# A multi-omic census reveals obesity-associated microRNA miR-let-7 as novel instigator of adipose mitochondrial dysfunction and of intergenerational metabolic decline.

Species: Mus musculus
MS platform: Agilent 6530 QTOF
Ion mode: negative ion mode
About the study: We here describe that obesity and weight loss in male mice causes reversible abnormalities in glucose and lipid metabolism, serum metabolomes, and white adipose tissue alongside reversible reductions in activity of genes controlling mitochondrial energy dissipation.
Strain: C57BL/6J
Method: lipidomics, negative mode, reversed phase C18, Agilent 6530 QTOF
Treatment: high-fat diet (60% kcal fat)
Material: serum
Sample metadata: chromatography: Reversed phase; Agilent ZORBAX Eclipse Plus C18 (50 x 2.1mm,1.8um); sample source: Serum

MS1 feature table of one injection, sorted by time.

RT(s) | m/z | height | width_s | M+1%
168 | 692.415 | 1.9e3 | 7 | -
168 | 689.442 | 1.7e3 | 3 | -
168 | 759.459 | 1.6e3 | 4 | -
168 | 668.401 | 1.4e3 | 7 | 61
168 | 339.203 | 1.4e3 | 4 | -
168 | 763.443 | 1.1e3 | 4 | 57
168 | 989.678 | 1.1e3 | 3 | 73
168 | 769.463 | 3.3e3 | 4 | 58
168 | 735.460 | 2.9e3 | 4 | -
168 | 469.262 | 2.0e3 | 6 | -
168 | 655.244 | 1.5e3 | 6 | -
168 | 283.040 | 1.4e3 | 3 | -
168 | 851.466 | 1.3e3 | 5 | 67
168 | 817.466 | 1.3e3 | 4 | -
168 | 567.227 | 1.3e3 | 6 | -
168 | 395.223 | 1.3e3 | 6 | -
168 | 649.231 | 1.1e3 | 4 | -
169 | 461.227 | 2.2e3 | 6 | -
169 | 401.214 | 2.2e3 | 6 | -
169 | 543.228 | 1.9e3 | 4 | 34
169 | 433.336 | 1.4e3 | 5 | -
169 | 473.276 | 1.3e3 | 6 | -
169 | 371.220 | 1.3e3 | 5 | -
169 | 625.228 | 1.2e3 | 6 | -
169 | 388.213 | 3.2e3 | 6 | 37
169 | 179.058 | 1.3e3 | 8 | -
170 | 339.207 | 1.5e3 | 2 | -
170 | 319.230 | 1.4e3 | 4 | -
170 | 707.230 | 1.1e3 | 5 | -
170 | 713.247 | 1.1e3 | 4 | -
170 | 631.248 | 2.0e3 | 6 | 34
170 | 729.457 | 1.5e3 | 8 | -
171 | 475.212 | 1.2e3 | 21 | 39
171 | 431.238 | 1.2e3 | 5 | -
171 | 446.213 | 3.1e3 | 7 | -
171 | 422.141 | 1.6e3 | 8 | -
171 | 325.187 | 1.4e3 | 19 | -
171 | 277.195 | 1.3e3 | 4 | -
172 | 349.239 | 3.0e3 | 7 | 32
172 | 762.534 | 2.3e3 | 6 | 62
172 | 291.203 | 2.2e3 | 20 | -
172 | 397.228 | 1.6e3 | 11 | 29
172 | 421.163 | 3.2e3 | 5 | -
172 | 423.149 | 1.5e3 | 16 | -
172 | 373.013 | 1.5e3 | 23 | -
172 | 269.090 | 1.1e3 | 8 | -
173 | 479.374 | 2.1e3 | 6 | 44
173 | 171.101 | 1.1e3 | 7 | -
173 | 493.335 | 1.9e3 | 5 | -
173 | 335.037 | 1.4e3 | 49 | -
174 | 309.179 | 3.3e3 | 30 | -
174 | 499.174 | 3.3e3 | 10 | 24
174 | 291.009 | 1.6e3 | 11 | -
174 | 358.998 | 1.5e3 | 17 | -
174 | 158.940 | 1.3e3 | 5 | -
174 | 627.020 | 2.3e3 | 10 | -
174 | 636.422 | 1.3e3 | 8 | -
175 | 233.032 | 1.9e3 | 10 | -
175 | 508.355 | 1.3e3 | 7 | -
176 | 155.009 | 1.6e3 | 5 | -
176 | 541.373 | 1.2e3 | 6 | -
176 | 633.035 | 1.3e3 | 10 | -
176 | 226.981 | 1.1e3 | 3 | -
176 | 703.004 | 1.1e3 | 9 | -
177 | 101.936 | 1.4e3 | 41 | -
177 | 216.938 | 1.4e3 | 9 | -
177 | 709.022 | 1.3e3 | 9 | -
177 | 300.013 | 1.2e3 | 17 | -
178 | 155.003 | 1.6e3 | 25 | -
178 | 446.206 | 3.0e3 | 16 | 27
178 | 687.416 | 1.9e3 | 4 | -
179 | 146.974 | 1.2e3 | 21 | -
179 | 624.393 | 1.1e3 | 10 | 58
179 | 197.052 | 2.0e3 | 47 | -
179 | 685.436 | 1.5e3 | 7 | 60
179 | 319.238 | 1.2e3 | 2 | -
180 | 422.136 | 1.9e3 | 6 | -
180 | 195.087 | 1.6e3 | 2 | -
180 | 352.221 | 1.4e3 | 12 | -
180 | 254.224 | 1.3e3 | 9 | -
180 | 400.149 | 2.7e3 | 44 | -
180 | 597.367 | 1.6e3 | 5 | -
180 | 473.278 | 1.4e3 | 3 | -
180 | 803.510 | 1.3e3 | 6 | -
180 | 311.172 | 1.2e3 | 10 | -
181 | 323.222 | 2.8e3 | 7 | 26
181 | 351.225 | 2.5e3 | 4 | -
181 | 607.469 | 2.3e3 | 3 | -
181 | 225.006 | 2.0e3 | 8 | -
181 | 1176.235 | 2.0e3 | 6 | 49
181 | 405.226 | 1.9e3 | 6 | -
181 | 569.235 | 1.4e3 | 7 | -
181 | 943.470 | 1.3e3 | 5 | -
181 | 417.228 | 1.2e3 | 11 | -
181 | 313.194 | 3.3e3 | 4 | -
181 | 855.453 | 3.1e3 | 4 | 48
181 | 861.470 | 3.0e3 | 4 | 40
181 | 473.213 | 2.8e3 | 6 | 24
181 | 811.677 | 2.5e3 | 4 | 55
181 | 397.247 | 2.5e3 | 2 | -
